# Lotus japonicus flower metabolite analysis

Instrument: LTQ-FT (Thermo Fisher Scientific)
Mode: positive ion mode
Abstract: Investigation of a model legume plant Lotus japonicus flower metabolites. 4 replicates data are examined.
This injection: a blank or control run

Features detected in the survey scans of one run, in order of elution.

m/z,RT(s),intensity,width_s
295.262,1322,2.5e3,5
257.179,1334,3.3e3,6
296.271,1343,2.0e3,3
257.179,1344,2.9e3,7
464.374,1345,3.6e3,12
261.131,1350,3.6e3,8
213.018,1350,2.0e3,4
266.228,1353,4.0e3,24
241.184,1360,3.3e3,3
257.179,1360,2.8e3,6
257.179,1363,2.3e3,5
464.374,1364,2.5e3,9
295.262,1365,2.8e3,14
296.270,1367,3.2e3,3
392.288,1367,3.1e3,8
324.207,1369,2.4e3,6
241.184,1370,3.1e3,8
266.228,1371,3.3e3,10
261.131,1371,2.5e3,6
296.270,1372,2.1e3,8
295.262,1373,2.3e3,8
306.264,1375,2.2e3,5
261.131,1378,2.9e3,7
464.373,1380,3.5e3,11
324.207,1383,3.3e3,8
266.228,1384,3.3e3,9
323.298,1384,2.5e3,8
257.179,1387,2.0e3,3
266.228,1390,3.7e3,8
392.287,1415,3.3e3,5
266.228,1417,3.7e3,13
329.230,1429,3.6e3,4
266.228,1436,3.9e3,12
392.288,1439,2.8e3,7
306.264,1445,2.6e3,3
295.262,1446,2.2e3,3
392.288,1448,3.5e3,3
306.264,1449,2.6e3,3
295.262,1458,2.5e3,7
464.373,1461,3.6e3,18
241.184,1461,3.4e3,14
611.184,1469,2.3e3,3
464.373,1474,3.6e3,13
306.264,1478,3.0e3,7
610.185,1478,4.0e3,11
464.374,1484,3.8e3,17
266.228,1486,3.8e3,59
296.267,1486,3.2e3,3
392.288,1489,3.3e3,27
323.298,1490,2.0e3,7
305.157,1493,3.1e3,3
213.018,1502,3.0e3,7
238.201,1506,2.0e3,6
324.207,1506,2.0e3,4
464.374,1507,3.8e3,9
295.262,1511,1.9e3,7
306.264,1514,2.8e3,5
266.228,1523,3.5e3,15
213.018,1526,2.5e3,6
266.228,1530,3.1e3,3
296.270,1538,2.5e3,3
301.205,1545,3.9e3,3
213.018,1556,2.0e3,3
328.227,1559,3.6e3,4
610.186,1560,3.8e3,4
241.184,1562,2.7e3,3
323.298,1566,2.1e3,5
301.205,1568,3.4e3,5
266.228,1570,3.3e3,3
464.373,1578,3.0e3,7
328.227,1582,3.2e3,3
296.268,1582,2.3e3,5
266.228,1583,3.7e3,24
464.374,1586,3.3e3,9
261.131,1586,1.7e3,3
392.288,1589,3.8e3,7
241.184,1589,2.3e3,8
238.201,1593,2.4e3,3
392.288,1593,2.9e3,11
295.262,1595,2.1e3,3
344.221,1598,2.6e3,8
323.299,1598,2.2e3,4
296.271,1599,3.0e3,15
306.264,1599,2.1e3,9
239.148,1600,3.9e3,4
238.201,1601,3.1e3,4
372.252,1604,3.3e3,4
266.228,1612,3.0e3,6
295.262,1613,3.0e3,8
610.185,1614,3.9e3,20
213.018,1614,3.2e3,7
266.228,1618,3.4e3,11
296.271,1618,2.7e3,4
392.288,1622,3.9e3,7
372.252,1625,3.8e3,9
266.228,1628,3.3e3,15
295.262,1629,2.3e3,5
296.271,1633,2.5e3,9
392.288,1634,3.0e3,9
323.299,1638,2.8e3,13
295.262,1640,2.6e3,7
296.271,1643,2.6e3,3
239.149,1646,3.9e3,15
266.228,1650,3.9e3,7
296.270,1651,2.5e3,3
213.018,1652,3.4e3,4
464.374,1660,3.8e3,5
295.262,1664,2.8e3,4
296.271,1668,2.9e3,5
266.228,1669,3.8e3,5
327.201,1670,3.4e3,4
306.264,1670,2.7e3,3
295.262,1670,2.5e3,11
328.227,1671,2.4e3,4
392.288,1673,2.8e3,6
296.271,1673,2.3e3,4
610.185,1675,3.9e3,8
208.039,1676,2.1e3,3
327.201,1680,2.6e3,7
464.373,1683,3.4e3,8
392.288,1687,2.9e3,6
306.264,1687,2.9e3,5
295.262,1687,2.9e3,7
295.262,1693,2.9e3,6
328.227,1697,2.4e3,5
208.039,1697,2.4e3,4
306.264,1699,2.4e3,6
296.270,1702,3.8e3,7
392.288,1704,3.4e3,12
208.039,1705,1.6e3,3
266.228,1708,3.6e3,36
241.184,1711,3.3e3,9
392.288,1711,3.1e3,18
239.149,1717,3.5e3,8
295.262,1717,3.3e3,10
266.228,1719,3.1e3,8
327.201,1719,2.3e3,4
324.208,1722,2.6e3,3
610.185,1724,3.8e3,39
213.018,1726,3.1e3,6
328.227,1728,2.7e3,10
323.299,1728,2.4e3,10
327.202,1731,2.1e3,6
266.228,1737,3.8e3,27
239.149,1737,3.5e3,14
392.288,1742,2.8e3,6
295.262,1745,2.4e3,4
323.298,1750,2.6e3,4
241.184,1752,2.6e3,5
283.175,1753,2.6e3,9
638.215,1753,1.9e3,3
389.257,1754,3.9e3,11
437.236,1755,2.9e3,6
213.018,1756,1.9e3,3
283.175,1760,2.5e3,7
327.202,1762,1.7e3,4
392.288,1764,3.2e3,12
239.149,1767,3.3e3,8
464.374,1768,2.9e3,6
295.262,1769,3.1e3,15
345.231,1773,3.4e3,4
296.271,1773,3.3e3,17
611.188,1773,2.0e3,5
239.149,1776,2.5e3,5
238.201,1776,2.1e3,4
208.039,1778,1.7e3,5
296.270,1781,2.1e3,4
241.184,1782,2.4e3,4
433.284,1785,2.6e3,7
417.289,1786,3.1e3,12
295.262,1788,3.1e3,15
461.315,1790,2.6e3,11
296.271,1792,3.1e3,8
283.175,1793,2.8e3,10
208.039,1793,2.4e3,5
241.184,1793,2.3e3,6
638.216,1800,2.9e3,4
296.271,1801,3.0e3,5
238.201,1803,1.5e3,4
323.299,1805,2.1e3,5
295.262,1810,3.1e3,19
239.149,1816,3.7e3,5
296.271,1816,3.6e3,8
611.186,1820,2.3e3,6
323.299,1823,3.6e3,14
389.258,1823,3.1e3,7
392.288,1823,3.0e3,13
295.262,1832,2.5e3,6
241.184,1833,2.4e3,10
238.201,1833,2.3e3,5
296.270,1834,2.7e3,4
611.185,1838,2.2e3,4
459.280,1839,3.6e3,4
296.271,1839,3.1e3,6
306.264,1839,3.4e3,18
252.213,1841,2.2e3,4
295.262,1843,3.2e3,25
464.373,1843,3.0e3,4
296.270,1846,3.6e3,15
324.207,1846,2.8e3,4
373.263,1847,2.8e3,7
505.343,1850,3.0e3,6
323.299,1851,1.8e3,6
392.288,1852,2.6e3,10
238.201,1852,2.4e3,4
373.262,1855,3.2e3,5
306.264,1856,2.6e3,10
224.011,1858,2.1e3,4
392.287,1863,3.1e3,6
283.175,1864,3.2e3,9
373.263,1867,2.9e3,10
345.231,1868,3.2e3,7
392.288,1871,3.1e3,7
296.271,1872,3.0e3,28
283.175,1872,2.1e3,4
295.262,1877,2.2e3,8
283.175,1884,3.3e3,10
306.264,1884,2.5e3,7
464.374,1890,3.8e3,15
283.175,1893,3.9e3,6
328.227,1894,3.3e3,4
392.287,1898,3.0e3,16
389.258,1900,3.6e3,5
476.306,1902,3.1e3,12
283.175,1904,3.0e3,6
460.312,1905,3.0e3,9
611.186,1905,2.6e3,5
295.262,1907,3.3e3,19
306.264,1910,2.9e3,4
392.288,1912,3.1e3,13
283.175,1914,2.9e3,10
295.262,1920,3.3e3,11
460.311,1923,2.5e3,6
464.373,1924,3.3e3,15
373.263,1930,3.6e3,17
296.269,1930,3.2e3,6
306.264,1934,3.5e3,31
241.184,1935,2.5e3,13
638.216,1935,2.2e3,5
323.299,1936,3.1e3,10
476.307,1936,2.1e3,9
252.213,1937,2.8e3,6
213.018,1937,2.0e3,6
283.175,1944,3.1e3,5
392.288,1946,3.3e3,16
213.018,1946,2.3e3,7
324.206,1947,2.6e3,4
301.205,1947,2.1e3,4
327.201,1947,1.6e3,4
295.262,1948,3.9e3,9
238.201,1948,3.2e3,8
345.231,1949,3.2e3,5
301.205,1951,2.4e3,4
611.184,1957,3.3e3,5
283.175,1957,2.7e3,7
323.299,1960,3.8e3,3
464.374,1961,2.9e3,9
241.184,1964,2.6e3,7
296.270,1965,2.7e3,7
301.205,1967,3.3e3,4
241.184,1969,2.5e3,5
476.308,1972,2.9e3,4
392.288,1973,3.9e3,17
283.175,1973,3.3e3,27
239.149,1974,2.5e3,7
476.308,1977,3.2e3,4
611.187,1977,2.9e3,8
295.262,1977,2.6e3,6
373.262,1977,2.1e3,4
345.231,1981,2.3e3,10
323.298,1983,2.2e3,3
301.205,1983,2.0e3,4
460.312,1984,2.5e3,4
464.373,1985,3.2e3,4
373.262,1985,2.4e3,7
324.207,1990,2.4e3,5
296.271,1992,2.9e3,10
345.232,1996,2.2e3,6
611.184,1996,2.1e3,8
306.264,1997,3.0e3,12
611.185,2005,2.8e3,8
306.264,2009,2.5e3,4
345.231,2011,2.4e3,4
464.373,2012,2.9e3,7
392.288,2014,3.5e3,4
611.184,2016,3.3e3,7
296.270,2018,2.8e3,7
392.288,2021,2.9e3,10
241.184,2022,2.8e3,7
373.262,2023,2.9e3,12
295.262,2027,2.9e3,15
283.175,2027,2.5e3,8
213.018,2029,1.7e3,5
283.175,2038,2.7e3,15
611.185,2041,3.0e3,11
239.149,2044,3.4e3,30
241.184,2044,2.0e3,8
295.262,2050,2.3e3,5
296.271,2053,2.8e3,5
373.263,2053,2.7e3,5
283.175,2057,3.6e3,4
306.264,2058,3.6e3,14
295.262,2058,3.4e3,16
638.216,2063,2.3e3,6
238.201,2068,2.4e3,4
252.213,2068,2.2e3,4
392.288,2069,3.2e3,4
283.175,2069,2.5e3,11
611.186,2070,2.5e3,5
239.149,2075,3.0e3,7
392.287,2076,3.2e3,10
283.175,2077,2.6e3,5
295.262,2079,2.7e3,16
611.185,2080,2.9e3,8
373.262,2080,1.8e3,5
212.149,2087,1.6e3,4
392.288,2091,2.7e3,12
295.262,2093,2.3e3,4
295.262,2097,3.3e3,19
345.231,2102,2.7e3,12
296.270,2107,3.6e3,13
283.175,2111,2.6e3,7
306.264,2113,3.8e3,17
611.185,2115,2.5e3,6
296.270,2118,2.5e3,5
301.205,2119,2.2e3,3
295.262,2119,3.6e3,14
283.175,2119,3.0e3,4
611.185,2124,2.1e3,3
432.280,2125,3.5e3,5
283.175,2125,3.2e3,6
301.205,2125,1.8e3,4
392.288,2127,3.7e3,22
283.175,2131,3.5e3,3
373.264,2133,3.3e3,3
295.262,2135,3.3e3,12
283.175,2136,2.4e3,6
306.264,2137,3.9e3,14
296.271,2138,3.3e3,6
239.149,2144,3.7e3,26
283.175,2151,3.0e3,21
327.201,2151,2.1e3,4
295.262,2152,3.2e3,7
323.298,2158,2.4e3,5
295.262,2167,3.3e3,6
252.213,2167,2.6e3,3
345.231,2171,3.7e3,5
306.264,2173,2.7e3,4
213.018,2175,1.9e3,3
241.184,2181,3.2e3,8
392.288,2182,2.6e3,12
296.270,2186,3.2e3,4
432.280,2188,3.2e3,9
283.175,2189,3.1e3,13
301.205,2189,2.6e3,5
611.185,2195,3.5e3,5
296.271,2195,2.7e3,7
373.263,2197,3.4e3,3
213.018,2198,1.6e3,4
252.213,2199,2.1e3,5
296.271,2202,2.8e3,10
295.262,2203,2.6e3,10
283.175,2205,2.9e3,6
460.313,2210,4.0e3,3
306.264,2210,3.9e3,15
296.971,2210,1.9e3,4
611.185,2211,3.5e3,7
301.205,2215,3.7e3,4
296.271,2215,3.1e3,13
283.175,2215,3.0e3,5
241.184,2216,2.1e3,5
323.299,2218,2.4e3,4
392.287,2219,3.4e3,5
295.262,2222,3.4e3,13
373.264,2222,2.9e3,5
295.262,2229,2.9e3,5
241.184,2231,2.8e3,5
283.175,2231,2.6e3,12
301.205,2232,3.2e3,12
345.230,2234,3.5e3,4
296.271,2234,3.9e3,9
323.299,2237,2.0e3,4
295.262,2240,3.2e3,7
296.270,2240,2.2e3,4
611.185,2240,2.0e3,5
296.271,2246,3.5e3,5
611.185,2247,2.4e3,5
323.298,2251,2.9e3,4
432.280,2252,2.9e3,20
464.374,2253,3.5e3,5
283.175,2255,2.9e3,4
213.018,2255,2.4e3,4
392.287,2258,2.4e3,4
294.271,2260,1.9e3,4
295.262,2263,3.2e3,18
296.270,2264,3.3e3,11
295.262,2267,3.2e3,10
392.288,2269,2.9e3,7
324.207,2269,2.1e3,6
208.039,2274,2.3e3,4
